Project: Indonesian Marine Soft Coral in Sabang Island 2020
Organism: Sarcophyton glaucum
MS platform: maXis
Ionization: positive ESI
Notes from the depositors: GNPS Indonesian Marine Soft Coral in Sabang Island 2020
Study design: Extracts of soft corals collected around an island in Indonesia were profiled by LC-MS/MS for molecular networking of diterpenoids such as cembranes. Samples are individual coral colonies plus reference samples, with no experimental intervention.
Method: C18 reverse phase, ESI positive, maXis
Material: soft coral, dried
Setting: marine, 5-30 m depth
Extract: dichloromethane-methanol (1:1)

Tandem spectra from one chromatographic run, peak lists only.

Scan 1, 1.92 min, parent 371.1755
abundant: [371.1746]
less abundant: [133.0768 145.0769 315.1460 369.1590]
low abundance: [100.9443 105.0450 121.0800 138.9649 144.0708 149.0760 159.0962 175.0915 177.0689 183.0950 197.0832 203.0882 229.1077 231.0379 247.9195 257.1010 257.1497 296.9254 297.9755 301.1662 327.1883 327.2208 328.2206 343.1794 351.1411 355.1778 369.1967 369.2312]

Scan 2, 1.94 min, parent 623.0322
abundant: [477.9855 540.0036 558.0146 623.0325]
less abundant: [289.9318 331.9439 351.9519 393.9639 413.9706 415.9671 455.9831 457.9804 475.9890 541.0076]
low abundance: [395.9616 478.9857]

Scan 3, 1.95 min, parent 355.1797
abundant: [355.1809]
less abundant: [97.0362 105.0426 107.0616 111.0552 121.0777 131.0630 133.0779 135.0570 143.0654 145.0785 147.0563 148.0606 157.0811 161.0751 163.0557 173.0786 173.1134 187.0919 211.1273 243.0679 353.2085]
low abundance: [124.0907 129.0434 137.0708 147.0961 159.0972 167.0828 175.0904 177.0748 183.1000 197.1158 200.0403 200.0990 209.1144 261.1733]

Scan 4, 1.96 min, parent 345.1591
abundant: [345.1579]
less abundant: [93.0414 95.0238 105.0437 109.0393 119.0605 121.0779 131.0622 133.0790 135.0567 142.0542 143.0624 145.0795 147.0581 147.0955 149.0394 149.0746 151.0560 155.0649 157.0805 159.0962 161.0759 163.0546 171.0982 173.0759 173.1128 175.0911 177.0720 183.0973 185.1136 197.1148 211.0957 215.0895 225.1131 237.1111 343.2144]

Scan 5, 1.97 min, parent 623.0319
abundant: [477.9858 540.0034 558.0155 623.0316]
less abundant: [289.9307 331.9437 351.9533 393.9633 413.9708 415.9666 455.9826 475.9891 541.0076]
low abundance: [269.9236 287.9353 291.9281 457.9790 478.9883]

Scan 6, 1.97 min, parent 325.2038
abundant: [325.2029]
less abundant: [79.0263 91.0265 93.0425 95.0232 105.0417 107.0230 107.0624 108.0661 111.0579 119.0600 121.0379 121.0784 125.0359 125.0699 129.0454 133.0773 135.0566 143.0630 145.0785 148.0973 157.0812 158.0829 161.1156 169.0812 170.0912 171.0981 173.0770 175.1279 181.0686 195.0954 207.0990 241.1474 245.1348 269.1400 322.2299]

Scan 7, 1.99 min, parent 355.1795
abundant: [355.1793]
less abundant: [119.0614 135.0569 145.0779 149.0750 157.0809 163.0936]
low abundance: [79.0236 81.0392 93.0413 99.0164 105.0174 107.0597 109.0396 111.0529 120.0634 121.0769 123.0601 133.0772 147.0553 147.0978 150.0748 165.0000 171.0964 175.0950 183.1008 187.0655 187.0907 201.0764 213.1102 229.1067 241.0993 243.0715 269.0825 271.1212 353.1631]

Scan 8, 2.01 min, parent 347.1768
abundant: [93.0417 95.0216 105.0431 107.0586 119.0613 123.0565 129.0466 131.0612 133.0776 135.0588 137.0361 143.0645 144.0715 145.0782 147.0582 149.0749 155.0629 156.0726 157.0814 159.0597 159.0963 161.0389 161.0746 163.0570 169.0799 171.0963 173.0767 173.1135 175.0564 175.0914 177.0721 183.0972 189.0729 197.1159 199.0960 345.1567]

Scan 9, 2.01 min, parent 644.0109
abundant: [325.2041 326.2064 327.2191 339.1825 341.2002]
less abundant: [328.2223 340.1871 341.1655 342.2022 343.1811 343.2148 345.2271 355.1847 602.0235 622.0248 644.0049]
low abundance: [108.0663 223.0302 297.1152 373.1917 433.0784 479.0137 582.0157]

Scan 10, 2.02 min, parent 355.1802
abundant: [355.1802]
less abundant: [81.0411 105.0437 119.0615 121.0767 129.0441 135.0584 145.0780 157.0809 201.1094 353.1646]
low abundance: [91.0257 92.0290 93.0431 95.0553 109.0368 123.0565 125.0691 133.0790 135.0955 147.0916 156.0706 161.0801 173.1162 175.0426 183.0159 183.0958 188.0793 189.0362 191.0566 196.1035 201.0809 233.0558 297.1477 298.1474 343.1910]

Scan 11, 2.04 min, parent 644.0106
abundant: [325.2036 327.2192 339.1826 341.1988 343.2148]
less abundant: [326.2056 328.2227 340.1840 342.2024 343.1777 602.0261 644.0089]
low abundance: [155.0629 195.0204 217.0262 291.1107 313.1280 329.2266 337.1733 344.2223 345.2307 357.2011 359.1722 361.1141 366.1656 373.1972 390.0272]

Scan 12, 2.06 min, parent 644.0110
abundant: [325.2050 326.2092 327.2202 339.1843 341.1993]
less abundant: [328.2229 340.1893 342.2039 343.2169 344.2206 602.0251 644.0092]
low abundance: [119.0614 161.1103 166.0755 232.9099 283.1141 315.1425 324.1855 328.1892 329.2329 345.1953 357.1822 359.1848 369.1679 373.1769 387.1832 397.1611 399.0981 432.1611 531.0872 603.0262]

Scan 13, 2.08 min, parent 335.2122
abundant: [93.0414 97.0377 105.0436 107.0598 109.0383 119.0607 121.0411 121.0758 123.0563 131.0624 133.0781 135.0569 137.0732 143.0629 145.0795 147.0589 147.0937 149.0752 157.0794 159.0613 159.0959 161.0762 169.0806 171.0974 173.0764 173.1134 175.0931 185.1121 189.1100 197.1154 211.1310 223.1311 241.1450 253.1787 281.1794 299.1892]

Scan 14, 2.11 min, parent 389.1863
abundant: [233.0999 343.1421 389.1862]
less abundant: [231.1200 344.1456 357.1590 371.1761 387.1729]
low abundance: [161.0740 163.0535 191.0877 207.0829 234.1032 247.1179 259.0805 301.1289 315.1469 345.1491 358.1646 369.1579 372.1802 373.1927]

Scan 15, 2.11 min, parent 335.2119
abundant: [93.0424 95.0219 95.0581 105.0436 107.0593 109.0390 117.0434 119.0612 121.0408 131.0619 133.0773 135.0573 135.0943 143.0635 145.0786 147.0588 147.0942 149.0744 155.0652 157.0796 159.0960 161.0744 163.0918 169.0819 171.0972 173.0760 173.1122 175.0920 181.0820 183.0988 185.0768 187.0933 189.1107 197.1144 223.1322 333.1593]

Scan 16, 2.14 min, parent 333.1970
abundant: [91.0265 93.0422 105.0427 107.0589 109.0388 109.0751 119.0610 121.0768 123.0550 131.0621 133.0399 133.0768 135.0579 143.0622 145.0799 147.0577 147.0956 149.0739 156.0730 157.0811 159.0611 159.0958 161.0756 169.0822 171.0971 173.0762 173.1137 175.0935 181.0836 183.0976 185.1142 187.0933 189.1089 195.0988 197.1158 199.0922]

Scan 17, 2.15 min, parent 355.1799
abundant: [355.1797]
less abundant: [81.0431 95.0594 105.0404 107.0597 108.0648 109.0395 119.0581 121.0425 121.0752 123.0562 129.0494 131.0620 133.0766 137.0726 143.0646 145.0802 147.0592 147.0949 149.0698 156.0725 157.0777 160.0721 161.0831 162.0684 163.0553 171.0977 173.0731 175.0179 175.0929 180.0645 183.0975 197.1160 199.0922 218.1434 225.1098]

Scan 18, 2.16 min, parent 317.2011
abundant: [91.0257 93.0415 105.0426 107.0591 109.0391 119.0617 121.0769 131.0630 133.0780 135.0931 139.0898 143.0636 145.0789 147.0575 147.0956 157.0810 159.0597 159.0954 161.0744 163.0916 169.0806 171.0986 173.0761 173.1113 175.0920 183.0969 185.1144 187.0915 195.0988 197.1162 199.1308 201.1089 211.1323]
less abundant: [123.0559 135.0573 137.0732]

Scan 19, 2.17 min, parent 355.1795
abundant: [355.1793]
less abundant: [95.0572 99.0163 105.0441 109.0384 117.0457 119.0218 119.0616 121.0758 131.0620 133.0764 135.0581 137.0732 143.0637 144.0643 145.0767 147.0966 149.0742 155.0645 159.0970 161.0750 170.0833 173.0796 176.0573 181.0817 187.0938 195.0863 197.1159 209.1130 210.0872 213.1494 225.1476 229.0610 305.1316 341.1675 353.1679]

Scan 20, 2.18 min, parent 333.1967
abundant: [91.0270 93.0416 95.0583 105.0439 107.0598 109.0394 117.0453 119.0613 121.0766 123.0570 129.0472 131.0620 133.0775 135.0572 142.0553 143.0634 145.0792 147.0582 147.0959 149.0739 155.0641 157.0800 159.0611 159.0952 160.0669 161.0753 169.0816 171.0961 173.0759 175.0912 177.0715 183.0980 185.1144 187.0936 197.1152 211.1314]

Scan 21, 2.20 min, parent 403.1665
abundant: [327.1825 373.1901]
less abundant: [188.0280 257.0655 327.1492 357.1229 371.1749 374.1926 401.1909 403.1638]
low abundance: [115.9394 144.0685 161.0775 173.0366 187.0532 189.0703 207.0838 227.0441 233.0624 233.1024 245.0996 247.1142 249.0992 275.1121 297.0995 341.1662 343.1416 343.1795 345.1564 345.2010 359.1418 369.1618 371.1359 385.1716 387.1729 389.1823]

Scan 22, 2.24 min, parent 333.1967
abundant: [93.0414 95.0218 95.0579 105.0437 107.0611 109.0391 109.0754 119.0608 121.0397 121.0768 131.0623 133.0776 135.0570 135.0939 143.0634 145.0794 147.0581 147.0951 149.0744 155.0642 156.0714 157.0805 159.0588 159.0959 161.0751 163.0929 169.0816 171.0970 173.0764 175.0918 183.0983 195.1004 197.1153 199.0939 213.1109 223.1325]

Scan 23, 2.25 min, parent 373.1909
abundant: [371.1746 373.1900]
less abundant: [229.0671 355.1793]
low abundance: [93.0424 105.0413 107.0590 129.0495 131.0633 133.0414 133.0773 143.0622 145.0793 147.0560 147.0936 148.0886 149.0742 157.0820 159.0993 161.0765 163.0560 169.0879 171.0953 175.0960 177.0739 183.0984 211.1341 229.9135 257.1001 355.9492 357.1925]

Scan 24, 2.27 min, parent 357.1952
abundant: [357.1948]
less abundant: [105.0435 133.0780 355.1788]
low abundance: [91.0261 93.0424 109.0382 119.0594 121.0751 129.0480 131.0592 143.0621 145.0765 155.0632 157.0776 159.0961 161.0741 169.0826 171.0958 173.0817 173.1132 183.0982 184.1076 185.1155 187.0919 191.0899 195.0993 210.0860 215.1271 221.1201 239.1261 299.1869 307.1133 341.1642 341.2520 343.1779]

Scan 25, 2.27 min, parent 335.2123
abundant: [91.0263 93.0422 105.0439 107.0598 117.0445 119.0609 121.0757 131.0623 133.0779 135.0580 137.0728 142.0547 143.0637 144.0681 145.0789 147.0585 147.0943 149.0754 155.0637 156.0715 157.0797 159.0588 159.0953 161.0751 169.0809 171.0972 173.0770 173.1137 175.0918 183.0979 185.1127 197.1143 201.1102 223.1325 281.1760 333.1572]

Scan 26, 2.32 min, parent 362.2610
abundant: [81.0403 93.0422 95.0577 105.0438 107.0591 119.0613 121.0402 121.0763 123.0569 128.0385 131.0619 133.0775 135.0576 137.0730 142.0552 143.0641 144.0696 145.0793 147.0942 151.0905 155.0639 157.0804 159.0967 161.0744 169.0811 171.0966 173.1127 183.0979 184.1041 185.1150 195.0985 197.1154 201.1114 201.1453 211.1313 343.1788]

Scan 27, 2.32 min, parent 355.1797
abundant: [355.1795]
less abundant: [81.0402 95.0573 105.0435 121.0419 131.0631 133.0783 145.0803 153.0675 159.0959 161.0753 341.1652]
low abundance: [107.0595 111.0556 117.0450 135.0603 141.0734 147.0963 149.0735 161.0402 161.1126 167.0203 169.0818 171.0970 175.0976 182.0939 185.1130 195.0976 199.0932 215.1226 223.0471 229.1411 275.0468 297.1321 298.1483 315.1333]

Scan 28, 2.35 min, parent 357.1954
abundant: [355.1810 357.1948]
less abundant: [105.0437 131.0637 143.0664 185.1129]
low abundance: [107.0611 119.0607 121.0741 133.0395 133.0748 135.0589 144.0738 145.0810 147.0610 149.0711 153.0078 156.0771 159.0594 169.0849 173.0448 177.0729 181.0808 183.0988 189.1090 211.0963 211.1308 213.1485 225.1494 227.0474 243.1313 299.1483 315.1805 333.1385 341.1636 343.1789]

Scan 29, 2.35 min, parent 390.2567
abundant: [105.0434 107.0601 119.0580 131.0637 133.0788 135.0594 143.0628 145.0807 147.0584 157.0807 159.0624 161.0772 169.0836 173.0769 177.0718 181.0832 185.0753 189.1069 195.0981 197.1140 208.1533 209.1117 261.1299 299.1537 327.1832 330.1992 343.1399 343.1757 357.1573 371.1732 373.1917 388.1729]
less abundant: [93.0437 235.0966 315.1536 345.1910]

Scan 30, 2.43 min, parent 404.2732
abundant: [91.0277 105.0429 109.0735 131.0627 135.0583 143.0626 145.0779 149.0375 149.0724 159.0620 159.0955 163.0535 171.0967 173.0755 175.0567 175.0945 185.1148 211.1282 215.0870 217.1070 218.1095 247.1193 257.0665 271.0812 315.1471 327.1893 341.1935 357.1209 371.1746 373.1582 373.1887 374.2003 375.2074 389.1878 402.1911 404.2723]

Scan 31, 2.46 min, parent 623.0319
abundant: [477.9852 540.0041 558.0150 623.0317]
less abundant: [331.9445 351.9518 393.9650 413.9712 415.9665 455.9828 457.9780 475.9900 541.0078]
low abundance: [289.9312 353.9470 395.9611 478.9872]

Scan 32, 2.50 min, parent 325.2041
abundant: [325.2039]
less abundant: [77.0121 95.0231 95.0583 96.0616 105.0435 109.0750 112.0852 119.0598 121.0410 121.0750 123.0572 133.0787 135.0591 142.0548 145.0407 145.0769 149.0782 152.0907 155.0656 157.0830 159.0953 161.0746 161.1064 167.0653 171.0986 173.1105 183.0980 187.0178 199.1349 207.0997 209.1164 224.1242 232.1212]

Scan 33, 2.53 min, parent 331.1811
abundant: [91.0264 95.0219 105.0442 107.0590 109.0386 119.0609 121.0762 129.0459 131.0620 133.0775 135.0574 143.0634 145.0793 147.0595 147.0954 149.0736 155.0660 157.0800 159.0597 159.0963 161.0755 163.0536 163.0918 169.0821 171.0965 173.0766 173.1120 175.0923 177.0723 183.0977 187.0939 195.0988 197.1161 199.0932 225.1116 313.1674]

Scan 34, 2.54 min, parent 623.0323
abundant: [477.9850 540.0038 558.0155 623.0320]
less abundant: [289.9326 331.9453 351.9512 393.9635 413.9694 415.9662 455.9830 475.9899 541.0067]
low abundance: [353.9480 457.9787 478.9818]

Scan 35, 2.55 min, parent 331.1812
abundant: [91.0262 95.0575 105.0434 107.0593 109.0757 117.0449 119.0606 121.0766 123.0557 129.0453 131.0618 133.0772 135.0577 143.0631 145.0789 147.0589 147.0954 149.0750 155.0643 156.0729 157.0814 159.0954 161.0751 163.0556 169.0807 171.0962 173.0766 173.1127 175.0932 177.0720 182.0888 183.0972 185.0793 187.0943 195.0985 197.1146]

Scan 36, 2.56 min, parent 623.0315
abundant: [477.9853 540.0040 558.0163 623.0319]
less abundant: [289.9325 331.9445 351.9520 393.9637 413.9701 415.9671 455.9830 457.9799 475.9904 541.0069]
low abundance: [269.9244 290.9153 353.9475 373.9574 395.9594]

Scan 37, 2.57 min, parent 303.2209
abundant: [81.0409 91.0267 93.0422 95.0218 95.0581 105.0435 107.0593 109.0754 119.0613 121.0769 123.0567 123.0923 131.0618 133.0780 135.0938 145.0789 147.0956 149.0756 149.1105 157.0805 159.0959 161.1118 163.1288 171.0972 173.1133 175.1293]
less abundant: [109.0385 135.0585 143.0632 161.0753 163.0904 169.0800 175.0930 183.0986 191.1243 199.1302]

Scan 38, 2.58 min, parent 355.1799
abundant: [355.1817]
less abundant: [93.0400 95.0212 95.0596 105.0424 106.0481 107.0603 119.0604 121.0749 133.0759 137.0765 143.0618 145.0798 147.0950 149.0741 151.0922 154.0568 161.0763 167.0491 171.0956 172.1006 175.0559 175.0935 183.0989 186.0834 187.0917 191.0873 197.0804 203.1266 211.1294 213.1421 225.1482 241.1443 353.1623]
low abundance: [135.0580 164.0708]

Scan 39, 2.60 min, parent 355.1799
abundant: [319.1187 355.1784]
less abundant: [81.0387 91.0255 93.0415 105.0444 107.0585 109.0396 111.0545 119.0606 121.0776 131.0604 132.0693 133.0764 134.0833 135.0566 143.0632 145.0782 147.0603 147.0975 149.0726 151.0909 159.0965 161.0756 169.0840 171.0964 173.0771 179.0880 183.0954 185.1138 198.0883 199.1341 213.0372 239.1328 337.1263 353.1664]

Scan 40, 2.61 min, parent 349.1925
abundant: [91.0255 93.0423 95.0216 95.0574 105.0440 107.0588 119.0605 121.0773 123.0560 131.0620 133.0774 135.0571 137.0726 142.0564 143.0634 145.0791 147.0585 149.0737 155.0648 157.0804 159.0600 159.0969 161.0768 165.0709 169.0801 171.0976 173.0767 173.1125 175.0922 177.0723 183.0984 185.0789 185.1146 199.0927 209.1161 213.1103]
